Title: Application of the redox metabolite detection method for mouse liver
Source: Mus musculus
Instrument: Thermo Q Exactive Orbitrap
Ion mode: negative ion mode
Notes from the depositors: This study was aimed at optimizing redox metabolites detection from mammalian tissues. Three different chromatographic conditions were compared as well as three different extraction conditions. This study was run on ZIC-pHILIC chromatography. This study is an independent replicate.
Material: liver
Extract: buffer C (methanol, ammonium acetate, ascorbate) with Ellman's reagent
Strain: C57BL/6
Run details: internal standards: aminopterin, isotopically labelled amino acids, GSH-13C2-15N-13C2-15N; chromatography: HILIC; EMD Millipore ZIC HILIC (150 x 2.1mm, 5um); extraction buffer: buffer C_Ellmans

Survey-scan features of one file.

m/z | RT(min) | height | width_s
160.052 | 7.73 | 3.6e4 | 11
410.960 | 7.73 | 3.5e4 | 3
96.009 | 7.73 | 3.5e4 | 63
292.964 | 7.73 | 3.5e4 | 5
372.957 | 7.73 | 3.5e4 | 5
287.052 | 7.75 | 3.7e4 | 17
189.003 | 7.78 | 1.5e5 | 20
357.032 | 7.78 | 6.5e4 | 15
185.007 | 7.78 | 4.0e4 | 18
222.098 | 7.81 | 1.4e5 | 20
349.039 | 7.81 | 1.0e5 | 16
369.099 | 7.81 | 1.0e5 | 16
224.980 | 7.81 | 8.2e4 | 16
221.182 | 7.81 | 3.7e4 | 8
174.013 | 7.81 | 3.6e4 | 13
336.054 | 7.82 | 6.2e4 | 14
330.131 | 7.83 | 8.3e4 | 14
332.057 | 7.85 | 1.1e5 | 15
562.995 | 7.86 | 2.9e5 | 7
792.940 | 7.86 | 2.3e5 | 6
363.038 | 7.86 | 1.3e5 | 8
220.983 | 7.86 | 1.1e5 | 19
288.145 | 7.86 | 7.6e4 | 12
584.977 | 7.86 | 5.4e4 | 11
222.981 | 7.86 | 5.3e4 | 8
98.743 | 7.86 | 4.9e4 | 6
178.815 | 7.86 | 4.4e4 | 18
136.052 | 7.86 | 4.4e4 | 9
160.052 | 7.86 | 3.9e4 | 6
124.015 | 7.86 | 3.4e4 | 10
353.036 | 7.88 | 1.3e5 | 15
266.998 | 7.88 | 6.7e4 | 9
201.802 | 7.88 | 4.6e4 | 22
255.822 | 7.88 | 3.7e4 | 19
334.047 | 7.91 | 1.7e5 | 13
168.018 | 7.91 | 9.2e4 | 20
336.046 | 7.91 | 6.4e4 | 13
201.052 | 7.91 | 5.6e4 | 16
351.074 | 7.91 | 5.5e4 | 10
333.069 | 7.91 | 5.1e4 | 9
117.056 | 7.91 | 3.3e4 | 10
257.819 | 7.91 | 3.3e4 | 22
355.052 | 7.93 | 3.1e5 | 15
359.048 | 7.93 | 1.6e5 | 21
234.697 | 7.93 | 8.5e4 | 9
125.900 | 7.93 | 6.3e4 | 18
381.543 | 7.93 | 5.8e4 | 9
173.082 | 7.93 | 5.6e4 | 38
152.035 | 7.93 | 3.9e4 | 41
305.082 | 7.95 | 1.3e5 | 12
808.123 | 7.95 | 4.3e5 | 15
303.058 | 7.95 | 1.1e5 | 9
344.036 | 7.95 | 1.0e5 | 12
171.066 | 7.95 | 5.7e4 | 188
163.032 | 7.95 | 5.2e4 | 9
146.025 | 7.95 | 4.9e4 | 54
373.063 | 7.95 | 3.3e4 | 7
111.045 | 7.95 | 3.3e4 | 26
325.041 | 7.95 | 3.3e4 | 15
113.061 | 7.95 | 3.2e4 | 9
321.044 | 7.97 | 7.7e4 | 15
337.058 | 7.97 | 6.3e4 | 10
306.052 | 7.98 | 1.7e5 | 11
384.119 | 7.98 | 1.4e5 | 16
134.865 | 7.98 | 1.4e5 | 29
226.013 | 7.98 | 1.3e5 | 6
309.064 | 7.98 | 1.2e5 | 11
196.075 | 7.98 | 1.1e5 | 15
146.082 | 7.98 | 1.1e5 | 13
160.842 | 7.98 | 8.7e4 | 22
315.023 | 7.98 | 8.3e4 | 10
162.839 | 7.98 | 7.5e4 | 21
248.700 | 7.98 | 5.5e4 | 9
221.182 | 7.98 | 4.0e4 | 6
165.997 | 7.98 | 3.7e4 | 18
485.019 | 7.98 | 3.5e4 | 10
225.186 | 7.98 | 3.2e4 | 4
158.119 | 7.98 | 3.2e4 | 10
343.052 | 8.00 | 3.3e4 | 12
169.992 | 8.00 | 4.8e5 | 6
335.043 | 8.00 | 4.8e5 | 12
152.989 | 8.00 | 4.8e5 | 7
364.991 | 8.00 | 4.4e5 | 4
96.970 | 8.00 | 4.3e5 | 22
138.986 | 8.00 | 3.9e5 | 6
229.987 | 8.00 | 2.7e5 | 3
275.013 | 8.00 | 2.7e5 | 3
260.993 | 8.00 | 2.5e5 | 3
362.994 | 8.00 | 2.4e5 | 2
276.988 | 8.00 | 2.0e5 | 2
107.036 | 8.00 | 1.8e5 | 7
131.036 | 8.00 | 1.8e5 | 7
199.805 | 8.00 | 1.6e5 | 22
155.000 | 8.00 | 1.6e5 | 7
416.948 | 8.00 | 1.6e5 | 4
350.976 | 8.00 | 1.5e5 | 2
562.995 | 8.00 | 1.4e5 | 3
155.993 | 8.00 | 1.3e5 | 6
107.025 | 8.00 | 1.3e5 | 9
531.943 | 8.00 | 1.2e5 | 2
586.993 | 8.00 | 1.1e5 | 2
321.985 | 8.00 | 1.1e5 | 3
96.977 | 8.00 | 1.0e5 | 36
193.008 | 8.00 | 9.1e4 | 6
185.969 | 8.00 | 8.4e4 | 17
122.036 | 8.00 | 8.3e4 | 6
277.944 | 8.00 | 7.8e4 | 3
136.863 | 8.00 | 6.5e4 | 29
273.976 | 8.00 | 6.4e4 | 2
398.956 | 8.00 | 6.1e4 | 3
275.979 | 8.00 | 5.9e4 | 3
461.983 | 8.00 | 5.8e4 | 3
255.364 | 8.00 | 5.6e4 | 15
135.035 | 8.00 | 5.5e4 | 6
379.007 | 8.00 | 4.4e4 | 3
267.073 | 8.00 | 4.3e4 | 2
228.010 | 8.00 | 4.0e4 | 26
277.995 | 8.00 | 4.0e4 | 3
478.096 | 8.00 | 3.5e4 | 7
362.042 | 8.00 | 3.2e4 | 4
197.808 | 8.03 | 3.3e5 | 24
195.811 | 8.03 | 2.6e5 | 22
132.868 | 8.03 | 2.3e5 | 29
98.967 | 8.03 | 1.8e5 | 19
106.996 | 8.03 | 1.7e5 | 18
125.900 | 8.03 | 1.0e5 | 11
229.959 | 8.03 | 5.4e4 | 17
830.103 | 8.03 | 4.4e4 | 15
154.963 | 8.03 | 4.4e4 | 21
385.110 | 8.03 | 3.7e4 | 15
419.092 | 8.05 | 3.5e4 | 13
142.999 | 8.05 | 2.6e5 | 35
245.114 | 8.05 | 2.4e5 | 12
278.057 | 8.05 | 2.3e5 | 12
208.986 | 8.05 | 2.3e5 | 29
327.057 | 8.05 | 2.2e5 | 18
309.046 | 8.05 | 1.4e5 | 15
192.989 | 8.05 | 1.4e5 | 14
173.093 | 8.05 | 1.2e5 | 18
75.009 | 8.05 | 1.2e5 | 30
239.004 | 8.05 | 1.1e5 | 9
323.079 | 8.05 | 1.0e5 | 14
162.958 | 8.05 | 9.6e4 | 182
210.983 | 8.05 | 8.1e4 | 27
92.928 | 8.05 | 8.0e4 | 18
94.925 | 8.05 | 5.9e4 | 22
441.073 | 8.05 | 5.0e4 | 11
194.986 | 8.05 | 4.9e4 | 12
127.897 | 8.05 | 3.8e4 | 13
100.040 | 8.05 | 3.8e4 | 50
238.007 | 8.05 | 3.6e4 | 6
452.119 | 8.07 | 3.8e4 | 22
99.009 | 8.08 | 3.1e5 | 38
338.973 | 8.08 | 1.6e5 | 17
320.998 | 8.08 | 1.2e5 | 15
180.991 | 8.08 | 5.8e4 | 20
134.895 | 8.08 | 5.7e4 | 26
322.083 | 8.08 | 4.0e4 | 9
315.057 | 8.08 | 3.8e4 | 6
396.933 | 8.08 | 3.7e4 | 15
303.002 | 8.08 | 3.2e4 | 11
293.049 | 8.10 | 5.7e4 | 9
102.056 | 8.10 | 1.3e5 | 27
214.996 | 8.10 | 9.7e4 | 20
138.968 | 8.10 | 4.3e4 | 15
323.043 | 8.10 | 4.2e4 | 6
328.061 | 8.10 | 3.3e4 | 8
546.958 | 8.13 | 1.7e5 | 17
281.051 | 8.13 | 1.5e5 | 9
213.982 | 8.13 | 4.9e4 | 65
157.012 | 8.13 | 4.3e4 | 18
152.035 | 8.13 | 3.9e4 | 8
289.037 | 8.13 | 3.7e4 | 14
267.025 | 8.15 | 4.5e4 | 9
790.942 | 8.18 | 4.3e5 | 6
426.937 | 8.18 | 3.0e5 | 3
115.004 | 8.18 | 2.5e5 | 23
138.986 | 8.18 | 2.3e5 | 6
229.987 | 8.18 | 1.4e5 | 3
362.994 | 8.18 | 1.4e5 | 3
416.948 | 8.18 | 1.3e5 | 3
275.013 | 8.18 | 1.2e5 | 3
131.036 | 8.18 | 1.1e5 | 9
178.992 | 8.18 | 1.0e5 | 5
277.944 | 8.18 | 6.1e4 | 3
363.037 | 8.18 | 5.6e4 | 5
286.038 | 8.18 | 4.7e4 | 12
148.994 | 8.18 | 3.9e4 | 6
547.961 | 8.18 | 3.9e4 | 20
118.005 | 8.18 | 3.6e4 | 8
136.052 | 8.18 | 3.6e4 | 8
146.036 | 8.18 | 3.5e4 | 6
181.985 | 8.18 | 3.3e4 | 11
120.057 | 8.18 | 3.1e4 | 24
364.991 | 8.20 | 3.3e5 | 3
260.993 | 8.20 | 2.7e5 | 3
350.976 | 8.20 | 1.4e5 | 2
276.987 | 8.20 | 1.2e5 | 3
321.985 | 8.20 | 1.2e5 | 3
303.974 | 8.20 | 5.5e4 | 3
277.996 | 8.20 | 3.7e4 | 6
261.980 | 8.20 | 3.6e4 | 3
157.037 | 8.21 | 1.6e5 | 23
113.061 | 8.21 | 4.5e4 | 32
154.088 | 8.21 | 3.4e4 | 30
134.047 | 8.23 | 1.7e5 | 29
144.007 | 8.23 | 1.3e5 | 24
425.569 | 8.23 | 9.2e4 | 12
594.063 | 8.23 | 8.4e4 | 12
337.042 | 8.23 | 7.7e4 | 20
291.036 | 8.23 | 4.2e4 | 16
145.008 | 8.23 | 4.2e4 | 9
92.022 | 8.23 | 4.1e4 | 156
241.145 | 8.23 | 3.5e4 | 19
152.035 | 8.23 | 3.2e4 | 24
111.009 | 8.26 | 2.6e5 | 89
123.902 | 8.26 | 2.5e5 | 60
285.536 | 8.26 | 2.4e5 | 13
437.026 | 8.26 | 1.5e5 | 11
125.900 | 8.26 | 8.9e4 | 12
274.130 | 8.26 | 5.2e4 | 12
852.151 | 8.26 | 4.3e4 | 12
222.915 | 8.26 | 3.4e4 | 9
616.047 | 8.26 | 3.3e4 | 9
299.880 | 8.26 | 3.2e4 | 18
90.971 | 8.28 | 1.7e5 | 156
188.939 | 8.28 | 4.8e4 | 17
140.978 | 8.28 | 3.4e4 | 15
190.036 | 8.31 | 3.2e5 | 32
319.031 | 8.31 | 5.0e4 | 10
122.968 | 8.31 | 5.0e4 | 18
164.955 | 8.31 | 4.6e4 | 44
127.897 | 8.31 | 4.3e4 | 26
426.071 | 8.31 | 3.2e4 | 12
297.883 | 8.33 | 1.1e5 | 24
156.943 | 8.33 | 6.2e4 | 20
228.932 | 8.33 | 3.8e4 | 20
221.182 | 8.33 | 3.5e4 | 11
181.072 | 8.36 | 4.2e5 | 17
364.991 | 8.36 | 2.3e5 | 6
397.964 | 8.36 | 1.2e5 | 6
790.942 | 8.36 | 6.5e4 | 6
131.071 | 8.36 | 3.8e4 | 14
295.885 | 8.38 | 1.4e5 | 28
342.075 | 8.38 | 4.5e4 | 12
114.936 | 8.38 | 4.4e4 | 44
133.014 | 8.38 | 3.6e4 | 27
426.938 | 8.40 | 1.6e5 | 3
416.948 | 8.40 | 7.3e4 | 7
254.015 | 8.41 | 2.8e5 | 17
174.041 | 8.41 | 1.4e5 | 21
347.026 | 8.41 | 1.2e5 | 14
236.005 | 8.41 | 6.1e4 | 15
154.015 | 8.41 | 4.7e4 | 27
194.991 | 8.41 | 4.2e4 | 17
159.543 | 8.41 | 3.9e4 | 12
116.080 | 8.41 | 3.5e4 | 18
320.093 | 8.43 | 3.4e5 | 14
113.024 | 8.43 | 4.7e5 | 6
140.983 | 8.43 | 3.8e4 | 8
209.067 | 8.43 | 3.3e4 | 8
376.137 | 8.46 | 2.1e5 | 13
286.920 | 8.46 | 8.3e4 | 29
397.117 | 8.46 | 6.7e4 | 8
123.009 | 8.46 | 4.9e4 | 18
305.052 | 8.46 | 4.6e4 | 9
361.008 | 8.46 | 3.6e4 | 13
218.031 | 8.46 | 3.2e4 | 18
369.122 | 8.48 | 7.0e4 | 8
111.009 | 8.48 | 3.2e5 | 15
283.030 | 8.48 | 1.5e5 | 27
287.011 | 8.48 | 9.6e4 | 5
125.900 | 8.48 | 7.7e4 | 15
282.034 | 8.48 | 5.4e4 | 13
166.999 | 8.48 | 4.7e4 | 18
239.115 | 8.48 | 4.3e4 | 10
293.051 | 8.48 | 4.0e4 | 9
111.045 | 8.48 | 4.0e4 | 21
371.020 | 8.48 | 3.9e4 | 16
181.992 | 8.48 | 3.9e4 | 35
149.097 | 8.48 | 3.7e4 | 23
199.134 | 8.48 | 3.4e4 | 6
152.981 | 8.48 | 3.3e4 | 15
107.050 | 8.48 | 3.3e4 | 32
426.938 | 8.50 | 4.3e5 | 3
364.991 | 8.50 | 3.4e5 | 3
260.992 | 8.50 | 2.0e5 | 3
362.994 | 8.50 | 1.6e5 | 3
416.947 | 8.50 | 1.3e5 | 5
275.013 | 8.50 | 1.1e5 | 3
350.975 | 8.50 | 1.0e5 | 3
276.987 | 8.50 | 9.4e4 | 3
229.987 | 8.50 | 6.5e4 | 3
277.944 | 8.50 | 6.2e4 | 3
99.009 | 8.51 | 3.4e5 | 27
323.079 | 8.51 | 1.4e5 | 11
353.073 | 8.51 | 1.1e5 | 15
242.052 | 8.51 | 7.2e4 | 9
185.118 | 8.51 | 4.3e4 | 30
239.140 | 8.51 | 4.1e4 | 12
127.077 | 8.51 | 3.9e4 | 47
280.029 | 8.51 | 3.7e4 | 9
132.067 | 8.51 | 3.7e4 | 12
245.114 | 8.51 | 3.6e4 | 5
102.028 | 8.51 | 3.6e4 | 6
127.999 | 8.51 | 3.3e4 | 24
366.110 | 8.53 | 3.0e5 | 24
463.094 | 8.53 | 3.8e4 | 18
165.019 | 8.53 | 3.3e5 | 164
141.980 | 8.53 | 2.4e5 | 15
75.009 | 8.53 | 2.0e5 | 4
358.025 | 8.53 | 9.5e4 | 11
169.014 | 8.53 | 5.4e4 | 17
385.117 | 8.53 | 4.0e4 | 9
377.003 | 8.53 | 3.2e4 | 6
322.083 | 8.53 | 3.2e4 | 11
87.009 | 8.56 | 4.1e5 | 20
413.111 | 8.56 | 4.6e4 | 9
257.026 | 8.56 | 4.3e4 | 9
93.018 | 8.56 | 3.2e4 | 14
435.074 | 8.58 | 3.3e4 | 7
299.025 | 8.58 | 2.8e5 | 17
141.017 | 8.58 | 1.1e5 | 22
205.052 | 8.58 | 5.6e4 | 12
412.091 | 8.58 | 5.4e4 | 13
351.074 | 8.58 | 5.3e4 | 16
145.124 | 8.58 | 4.9e4 | 35
458.903 | 8.58 | 4.7e4 | 19
300.040 | 8.58 | 4.0e4 | 34
99.045 | 8.58 | 3.8e4 | 90
251.009 | 8.58 | 3.8e4 | 9
255.993 | 8.58 | 3.5e4 | 3
349.059 | 8.58 | 3.4e4 | 4
426.938 | 8.60 | 3.6e5 | 3
364.992 | 8.60 | 2.4e5 | 3
416.948 | 8.60 | 1.7e5 | 3
260.993 | 8.60 | 1.5e5 | 3
367.069 | 8.60 | 9.6e4 | 13
362.993 | 8.60 | 8.5e4 | 7
335.043 | 8.60 | 8.0e4 | 3
276.987 | 8.60 | 6.9e4 | 3
350.976 | 8.60 | 6.9e4 | 3
275.013 | 8.60 | 6.0e4 | 9
217.033 | 8.61 | 3.6e5 | 15
195.039 | 8.61 | 3.5e5 | 7
339.075 | 8.61 | 1.5e5 | 9
168.012 | 8.61 | 9.1e4 | 19
298.029 | 8.61 | 8.3e4 | 9
155.108 | 8.61 | 7.3e4 | 177
74.991 | 8.61 | 6.2e4 | 174
288.918 | 8.61 | 4.8e4 | 19
453.092 | 8.61 | 4.7e4 | 13
213.982 | 8.61 | 4.5e4 | 6
479.089 | 8.61 | 4.4e4 | 18
163.062 | 8.61 | 4.2e4 | 7
336.092 | 8.61 | 3.8e4 | 7
72.017 | 8.61 | 3.7e4 | 9
166.023 | 8.61 | 3.6e4 | 60
413.092 | 8.63 | 4.1e5 | 12
563.165 | 8.63 | 9.5e4 | 16
159.030 | 8.63 | 8.9e4 | 16
393.114 | 8.63 | 7.8e4 | 3
169.087 | 8.63 | 7.3e4 | 18
242.221 | 8.63 | 5.2e4 | 4
377.043 | 8.63 | 4.1e4 | 4
196.979 | 8.63 | 4.0e4 | 10
399.061 | 8.63 | 3.9e4 | 9
371.066 | 8.63 | 3.8e4 | 4
305.212 | 8.63 | 3.7e4 | 4
308.099 | 8.65 | 2.9e5 | 16
401.100 | 8.66 | 4.8e5 | 9
195.082 | 8.66 | 1.1e5 | 6
388.082 | 8.66 | 1.1e5 | 15
254.698 | 8.66 | 7.9e4 | 4
472.064 | 8.66 | 6.0e4 | 9
220.147 | 8.66 | 6.0e4 | 5
354.094 | 8.66 | 4.6e4 | 16
299.036 | 8.66 | 4.4e4 | 4
338.078 | 8.66 | 3.6e4 | 12
277.144 | 8.66 | 3.5e4 | 7
411.095 | 8.66 | 3.5e4 | 6
361.099 | 8.66 | 3.4e4 | 4
399.068 | 8.68 | 3.7e4 | 12
75.009 | 8.68 | 2.8e5 | 12
348.025 | 8.68 | 9.0e4 | 15
221.047 | 8.68 | 8.4e4 | 10
375.115 | 8.68 | 6.7e4 | 3
375.079 | 8.68 | 5.8e4 | 11
360.123 | 8.68 | 5.8e4 | 10
571.095 | 8.68 | 5.0e4 | 9
289.054 | 8.68 | 4.3e4 | 15
409.061 | 8.68 | 3.8e4 | 16
350.045 | 8.68 | 3.6e4 | 4
412.078 | 8.68 | 3.4e4 | 4
562.168 | 8.68 | 3.2e4 | 6
368.089 | 8.71 | 2.4e5 | 12
373.083 | 8.71 | 2.1e5 | 20
392.113 | 8.71 | 2.1e5 | 9
405.089 | 8.71 | 1.8e5 | 15
298.115 | 8.71 | 1.8e5 | 16
